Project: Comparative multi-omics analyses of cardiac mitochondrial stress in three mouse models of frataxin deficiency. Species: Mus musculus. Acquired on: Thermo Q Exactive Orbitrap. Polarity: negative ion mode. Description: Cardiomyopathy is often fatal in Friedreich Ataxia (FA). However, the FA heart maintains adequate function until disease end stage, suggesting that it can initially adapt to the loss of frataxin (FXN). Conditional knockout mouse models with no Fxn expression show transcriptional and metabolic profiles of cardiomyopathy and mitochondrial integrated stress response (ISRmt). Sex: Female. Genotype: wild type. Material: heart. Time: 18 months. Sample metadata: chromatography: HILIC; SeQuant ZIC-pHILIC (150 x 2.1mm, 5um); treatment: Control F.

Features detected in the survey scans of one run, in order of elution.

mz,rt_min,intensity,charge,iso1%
275.089,14.12,2.1e4,-,-
170.997,14.12,1.9e4,-,-
119.025,14.15,2.2e4,-,-
179.071,14.15,1.6e4,-,-
703.017,14.15,1.5e4,-,-
274.872,14.17,4.3e4,-,-
150.001,14.17,3.8e4,-,-
709.032,14.17,2.7e4,-,-
214.981,14.17,2.2e4,-,-
197.895,14.17,2.1e4,-,-
185.045,14.17,2.1e4,-,-
73.899,14.17,2.1e4,-,-
119.039,14.17,1.8e4,-,-
128.040,14.17,1.8e4,-,-
330.060,14.17,1.8e4,-,-
89.046,14.17,1.7e4,-,-
136.007,14.19,7.4e4,-,-
763.045,14.19,3.6e4,-,-
785.026,14.19,3.5e4,-,-
807.009,14.19,2.9e4,-,-
280.013,14.19,2.4e4,-,-
154.018,14.19,1.9e4,-,-
217.980,14.21,8.1e4,-,-
688.054,14.21,3.1e4,-,-
162.077,14.21,1.9e4,-,-
189.124,14.23,7.0e4,-,-
114.030,14.23,2.7e4,-,-
186.041,14.23,2.0e4,-,-
205.025,14.23,1.8e4,-,-
191.046,14.23,1.6e4,-,-
388.993,14.25,5.9e4,-,-
325.071,14.25,3.8e4,-,-
130.061,14.25,2.8e4,-,-
239.962,14.25,2.2e4,-,-
178.884,14.25,1.7e4,-,-
387.045,14.27,1.0e5,-,-
261.073,14.27,6.9e4,-,-
311.049,14.27,3.3e4,-,-
160.025,14.27,1.6e4,-,-
130.042,14.30,5.0e4,-,-
